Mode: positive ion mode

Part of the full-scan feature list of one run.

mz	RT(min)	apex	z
508.489	16.22	3.0e1	-
579.562	16.22	2.9e1	-
549.527	16.22	2.7e1	-
586.531	16.22	2.5e1	-
654.606	16.22	1.6e1	-
443.346	16.22	1.4e1	-
124.091	16.22	1.1e1	-
286.910	16.22	6.9e0	-
540.552	16.23	3.3e1	-
610.625	16.23	2.9e1	-
520.503	16.23	2.8e1	-
136.026	16.23	1.6e1	-
407.328	16.23	9.5e0	-
634.634	16.24	4.5e1	-
632.621	16.24	4.2e1	-
638.654	16.24	3.2e1	-
589.554	16.24	2.4e1	-
715.195	16.24	2.3e1	-
927.259	16.24	1.8e1	-
559.493	16.24	1.6e1	-
703.553	16.24	7.1e0	-
142.107	16.24	5.2e0	-
550.545	16.24	4.5e1	-
588.553	16.24	3.1e1	-
658.626	16.24	2.9e1	-
182.197	16.24	2.3e1	-
556.580	16.24	2.1e1	-
615.575	16.24	2.1e1	-
724.663	16.24	1.5e1	-
481.452	16.24	9.1e0	-
660.661	16.25	3.5e1	-
666.678	16.25	3.2e1	-
510.511	16.25	3.1e1	-
659.620	16.25	2.4e1	-
642.598	16.25	2.2e1	-
628.582	16.25	2.2e1	-
102.091	16.25	1.6e1	-
483.486	16.25	8.1e0	-
596.604	16.26	4.6e1	-
624.636	16.26	4.1e1	-
406.342	16.26	2.9e1	-
677.678	16.26	2.2e1	-
470.474	16.26	1.7e1	-
513.529	16.26	1.0e1	-
632.608	16.27	3.4e1	-
140.998	16.27	3.0e1	-
113.019	16.27	2.0e1	-
661.646	16.27	1.9e1	-
105.965	16.27	1.0e1	-
591.570	16.28	3.3e1	-
496.484	16.28	3.1e1	-
678.669	16.28	2.8e1	-
537.515	16.28	2.0e1	-
484.479	16.28	1.9e1	-
640.568	16.28	1.4e1	-
140.967	16.28	1.3e1	-
499.520	16.28	1.2e1	-
688.670	16.29	3.1e1	-
560.527	16.29	3.0e1	-
100.014	16.29	1.5e1	-
552.558	16.30	4.7e1	-
536.527	16.30	4.5e1	-
524.519	16.30	3.9e1	-
336.338	16.30	3.8e1	-
103.962	16.30	2.9e1	-
534.505	16.30	2.8e1	-
635.629	16.30	2.7e1	-
657.626	16.30	1.5e1	-
544.488	16.30	1.4e1	-
182.973	16.30	4.3e1	-
284.920	16.30	2.2e1	-
637.633	16.30	1.8e1	-
533.493	16.30	1.5e1	-
500.523	16.30	1.4e1	-
124.097	16.30	1.1e1	-
554.574	16.31	4.5e1	-
522.505	16.31	2.4e1	-
149.030	16.31	1.8e1	-
597.614	16.31	1.7e1	-
707.702	16.31	1.3e1	-
646.640	16.32	3.6e1	-
624.653	16.32	3.4e1	-
639.662	16.32	2.1e1	-
617.570	16.32	1.9e1	-
139.994	16.33	4.6e1	-
568.588	16.33	4.5e1	-
590.573	16.33	4.4e1	-
602.564	16.33	3.8e1	-
143.965	16.33	3.2e1	-
532.480	16.33	2.5e1	-
702.685	16.33	2.3e1	-
101.508	16.33	7.1e0	-
115.967	16.33	6.9e0	-
674.662	16.34	3.1e1	-
631.613	16.34	2.1e1	-
680.707	16.34	1.9e1	-
141.005	16.34	1.6e1	-
105.957	16.34	1.1e1	-
449.385	16.34	6.1e0	-
676.666	16.35	3.4e1	-
579.570	16.35	2.9e1	-
651.660	16.35	1.9e1	-
525.521	16.35	1.9e1	-
698.669	16.35	1.9e1	-
663.484	16.35	1.0e1	-
696.629	16.35	1.0e1	-
596.616	16.35	4.2e1	-
562.528	16.35	3.8e1	-
662.654	16.35	3.4e1	-
582.588	16.35	3.3e1	-
715.197	16.35	1.5e1	-
567.571	16.36	3.0e1	-
635.637	16.36	2.4e1	-
542.563	16.36	2.0e1	-
618.598	16.37	4.1e1	-
536.516	16.37	3.4e1	-
170.098	16.37	1.7e1	-
714.707	16.37	1.5e1	-
671.622	16.37	1.4e1	-
173.084	16.37	1.1e1	-
553.561	16.38	3.1e1	-
595.598	16.38	3.0e1	-
549.521	16.38	2.5e1	-
633.609	16.38	2.1e1	-
509.478	16.38	1.7e1	-
517.457	16.38	1.3e1	-
142.992	16.38	1.2e1	-
722.625	16.38	9.1e0	-
604.582	16.39	4.4e1	-
690.690	16.39	2.1e1	-
626.207	16.39	1.4e1	-
655.706	16.39	7.5e0	-
589.552	16.40	2.6e1	-
617.581	16.40	2.4e1	-
603.563	16.40	2.2e1	-
639.210	16.40	1.9e1	-
443.347	16.40	1.7e1	-
136.029	16.40	1.5e1	-
555.456	16.40	8.1e0	-
646.626	16.41	3.3e1	-
679.677	16.41	2.1e1	-
583.603	16.41	1.9e1	-
547.494	16.41	1.6e1	-
259.149	16.41	1.5e1	-
721.740	16.41	9.1e0	-
562.539	16.41	4.1e1	-
540.544	16.41	3.7e1	-
184.990	16.41	3.5e1	-
539.537	16.41	2.7e1	-
609.619	16.41	2.5e1	-
661.636	16.41	2.3e1	-
597.616	16.41	1.7e1	-
111.521	16.41	1.7e1	-
927.265	16.41	1.5e1	-
110.026	16.41	1.3e1	-
837.608	16.41	1.1e1	-
407.332	16.41	8.3e0	-
632.620	16.42	3.8e1	-
665.668	16.42	2.2e1	-
391.296	16.42	2.1e1	-
413.281	16.42	2.0e1	-
569.592	16.42	1.9e1	-
705.658	16.42	1.6e1	-
100.011	16.42	1.2e1	-
492.460	16.42	1.0e1	-
610.623	16.43	4.5e1	-
563.536	16.43	2.6e1	-
511.510	16.43	2.1e1	-
339.352	16.43	2.0e1	-
706.736	16.43	1.9e1	-
524.524	16.44	3.2e1	-
588.555	16.44	2.8e1	-
217.117	16.44	1.7e1	-
715.195	16.44	1.3e1	-
576.565	16.45	3.4e1	-
510.510	16.45	2.4e1	-
136.023	16.45	1.4e1	-
414.268	16.45	8.9e0	-
537.524	16.46	2.4e1	-
678.704	16.46	2.3e1	-
157.088	16.46	7.9e0	-
112.119	16.46	6.1e0	-
536.516	16.46	3.7e1	-
273.176	16.46	2.8e1	-
716.707	16.46	1.6e1	-
514.537	16.46	1.3e1	-
596.614	16.47	4.1e1	-
593.582	16.47	3.1e1	-
616.582	16.47	3.0e1	-
705.732	16.47	1.2e1	-
250.189	16.47	1.1e1	-
684.627	16.48	1.6e1	-
531.390	16.48	1.3e1	-
641.602	16.48	1.2e1	-
681.699	16.48	1.1e1	-
543.575	16.48	1.0e1	-
538.532	16.49	3.8e1	-
540.552	16.49	3.2e1	-
587.527	16.49	1.6e1	-
129.994	16.49	1.1e1	-
509.479	16.49	9.1e0	-
142.100	16.49	8.1e0	-
568.585	16.50	4.5e1	-
702.673	16.50	2.4e1	-
512.531	16.50	1.8e1	-
614.567	16.50	1.8e1	-
105.962	16.50	1.6e1	-
693.664	16.50	1.5e1	-
745.734	16.50	8.4e0	-
652.680	16.51	2.6e1	-
522.504	16.51	2.4e1	-
631.599	16.51	1.7e1	-
655.691	16.51	6.2e0	-
273.170	16.52	3.2e1	-
690.691	16.52	2.3e1	-
466.428	16.52	9.1e0	-
486.510	16.52	9.1e0	-
646.624	16.52	4.2e1	-
324.335	16.52	4.1e1	-
603.558	16.52	2.3e1	-
640.572	16.52	1.8e1	-
494.475	16.52	1.7e1	-
680.717	16.52	1.4e1	-
720.733	16.52	1.3e1	-
662.664	16.53	3.7e1	-
581.574	16.53	2.5e1	-
623.615	16.53	2.4e1	-
675.670	16.53	2.1e1	-
617.579	16.53	2.0e1	-
633.618	16.53	2.0e1	-
487.371	16.54	1.6e1	-
653.695	16.54	1.4e1	-
492.450	16.54	1.3e1	-
170.097	16.54	1.2e1	-
595.592	16.55	3.1e1	-
102.086	16.55	2.6e1	-
637.639	16.55	2.1e1	-
571.474	16.55	2.0e1	-
413.275	16.55	1.7e1	-
171.157	16.55	1.6e1	-
584.484	16.55	1.5e1	-
577.556	16.56	2.5e1	-
506.470	16.56	1.8e1	-
612.191	16.56	1.8e1	-
638.655	16.57	2.9e1	-
659.641	16.57	1.7e1	-
498.491	16.57	1.4e1	-
624.620	16.57	3.1e1	-
579.557	16.57	2.7e1	-
546.502	16.57	2.2e1	-
558.506	16.57	1.5e1	-
186.990	16.57	1.2e1	-
112.524	16.57	9.1e0	-
636.636	16.58	3.7e1	-
538.538	16.58	3.6e1	-
662.671	16.58	2.7e1	-
628.587	16.58	2.4e1	-
631.589	16.58	2.0e1	-
665.659	16.58	1.9e1	-
111.524	16.58	9.1e0	-
477.414	16.58	7.8e0	-
273.174	16.59	3.2e1	-
552.558	16.59	3.2e1	-
644.610	16.59	3.2e1	-
591.584	16.59	2.7e1	-
510.515	16.59	2.1e1	-
147.942	16.59	8.1e0	-
565.550	16.60	2.6e1	-
539.529	16.60	2.1e1	-
721.591	16.60	1.5e1	-
590.559	16.61	3.7e1	-
173.086	16.61	9.1e0	-
146.986	16.62	4.5e1	-
564.547	16.62	3.7e1	-
596.612	16.62	3.6e1	-
644.626	16.62	3.4e1	-
616.583	16.62	2.7e1	-
534.512	16.62	2.5e1	-
589.538	16.62	2.2e1	-
635.617	16.62	2.1e1	-
217.108	16.62	2.0e1	-
406.336	16.62	1.9e1	-
514.540	16.62	1.2e1	-
552.552	16.63	4.3e1	-
610.633	16.63	3.2e1	-
551.552	16.63	2.4e1	-
542.573	16.63	1.8e1	-
518.457	16.63	1.2e1	-
604.575	16.63	4.2e1	-
540.554	16.63	2.8e1	-
586.549	16.63	2.0e1	-
652.685	16.63	1.9e1	-
672.648	16.63	1.6e1	-
668.621	16.63	1.5e1	-
124.094	16.63	1.1e1	-
265.965	16.63	7.1e0	-
566.568	16.64	4.5e1	-
526.531	16.64	3.2e1	-
522.497	16.64	2.4e1	-
539.541	16.64	2.1e1	-
508.488	16.64	1.8e1	-
261.155	16.64	1.6e1	-
570.612	16.64	1.4e1	-
250.182	16.64	1.1e1	-
436.359	16.65	3.5e1	-
648.651	16.65	3.3e1	1
660.652	16.65	2.8e1	-
150.035	16.65	2.0e1	-
158.970	16.65	1.1e1	-
145.960	16.65	7.1e0	-
338.349	16.66	4.4e1	-
524.517	16.66	3.1e1	-
642.618	16.66	2.4e1	-
674.669	16.66	2.4e1	-
605.580	16.66	2.2e1	-
141.000	16.66	1.0e1	-
565.554	16.67	2.2e1	-
640.570	16.67	1.6e1	-
701.650	16.67	1.0e1	-
554.567	16.68	4.0e1	-
652.670	16.68	3.1e1	-
546.500	16.68	2.7e1	-
607.592	16.68	2.4e1	-
534.502	16.68	2.2e1	-
525.501	16.68	1.5e1	-
591.570	16.69	2.9e1	-
611.621	16.69	1.6e1	-
703.698	16.69	1.1e1	-
702.543	16.69	8.5e0	-
707.739	16.69	7.5e0	-
632.613	16.70	3.6e1	-
602.550	16.70	2.9e1	-
628.581	16.70	2.6e1	-
561.512	16.70	2.4e1	-
510.508	16.70	1.9e1	-
702.684	16.70	1.8e1	-
136.027	16.70	1.7e1	-
651.676	16.70	1.5e1	-
509.494	16.70	1.4e1	-
693.696	16.70	9.4e0	-
661.634	16.71	2.6e1	-
579.568	16.71	2.4e1	-
487.362	16.71	1.4e1	-
100.511	16.71	1.3e1	-
518.470	16.71	1.2e1	-
614.572	16.72	2.0e1	-
520.474	16.72	1.5e1	-
147.939	16.72	1.0e1	-
671.601	16.72	8.9e0	-
102.131	16.73	4.7e1	-
608.612	16.73	4.5e1	-
600.538	16.73	1.8e1	-
484.475	16.73	1.7e1	-
547.488	16.73	1.5e1	-
587.514	16.73	1.3e1	-
648.642	16.74	4.3e1	-
678.674	16.74	2.2e1	-
586.535	16.74	2.0e1	-
680.714	16.74	2.0e1	-
665.663	16.74	1.6e1	-
493.454	16.74	7.1e0	-
582.580	16.74	3.9e1	-
577.547	16.74	2.5e1	-
470.476	16.74	1.0e1	-
622.620	16.75	4.6e1	-
688.669	16.75	2.7e1	-
637.647	16.75	1.7e1	-
102.094	16.75	1.5e1	-
670.603	16.75	1.4e1	-
518.460	16.75	1.2e1	-
339.348	16.75	1.1e1	-
486.502	16.75	9.1e0	-
186.160	16.75	6.1e0	-
534.495	16.76	2.5e1	-
523.499	16.76	1.8e1	-
626.573	16.76	1.7e1	-
598.611	16.76	1.6e1	-
527.550	16.76	1.2e1	-
550.536	16.77	3.8e1	-
539.164	16.77	3.0e1	-
631.598	16.77	2.1e1	-
482.468	16.77	2.0e1	-
624.539	16.77	1.4e1	-
484.494	16.77	1.2e1	-
185.122	16.77	7.2e0	-
651.668	16.78	2.3e1	-
535.500	16.78	2.0e1	-
597.496	16.78	1.1e1	-
634.631	16.79	4.1e1	-
548.515	16.79	2.4e1	-
633.603	16.79	2.3e1	-
573.493	16.79	2.0e1	-
522.505	16.79	1.9e1	-
714.655	16.79	1.8e1	-
540.167	16.79	1.8e1	-
642.604	16.79	1.6e1	-
687.652	16.79	1.5e1	-
632.609	16.79	3.6e1	-
552.557	16.79	3.3e1	-
644.620	16.79	3.0e1	-
